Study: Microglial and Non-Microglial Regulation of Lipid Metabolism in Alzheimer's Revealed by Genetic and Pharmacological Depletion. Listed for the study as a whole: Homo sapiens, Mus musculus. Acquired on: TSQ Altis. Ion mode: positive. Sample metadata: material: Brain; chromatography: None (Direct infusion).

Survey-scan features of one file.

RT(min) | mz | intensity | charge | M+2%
0.83 | 568.4 | 4.3e5 | - | -
0.83 | 625.4 | 4.1e5 | - | -
0.83 | 592.0 | 3.5e5 | - | -
0.83 | 718.2 | 3.2e5 | - | -
0.84 | 511.8 | 5.5e5 | - | -
0.84 | 555.4 | 5.0e5 | - | -
0.84 | 621.0 | 4.4e5 | - | -
0.84 | 934.4 | 3.8e5 | - | -
0.84 | 858.5 | 9.0e5 | - | -
0.84 | 830.1 | 4.8e5 | - | -
0.84 | 922.3 | 3.5e5 | - | -
0.84 | 941.4 | 3.0e5 | - | -
0.85 | 549.3 | 1.3e6 | - | -
0.85 | 851.9 | 3.6e5 | - | -
0.85 | 899.7 | 3.2e5 | - | -
0.86 | 559.2 | 9.6e5 | - | -
0.86 | 673.4 | 5.3e5 | - | -
0.86 | 561.0 | 5.2e5 | - | -
0.87 | 560.5 | 6.5e5 | - | -
0.87 | 553.8 | 5.8e5 | - | -
0.87 | 892.5 | 5.2e5 | - | -
0.87 | 729.6 | 5.0e5 | - | -
0.87 | 861.0 | 3.5e5 | - | -
0.87 | 667.0 | 3.1e5 | - | -
0.88 | 646.3 | 6.8e5 | - | -
0.88 | 554.6 | 6.3e5 | - | -
0.88 | 577.0 | 5.6e5 | - | -
0.88 | 597.5 | 4.8e5 | - | -
0.88 | 980.5 | 4.0e5 | - | -
0.88 | 746.9 | 3.8e5 | - | -
0.88 | 955.0 | 3.3e5 | - | -
0.88 | 873.4 | 3.3e5 | - | -
0.88 | 991.5 | 3.2e5 | 1 | -
0.88 | 919.9 | 3.1e5 | - | -
0.89 | 647.4 | 9.4e5 | - | -
0.89 | 888.5 | 5.1e5 | - | -
0.89 | 668.4 | 4.1e5 | - | -
0.89 | 871.5 | 3.3e5 | - | -
0.90 | 563.2 | 1.1e6 | 1 | -
0.90 | 553.0 | 5.8e5 | - | -
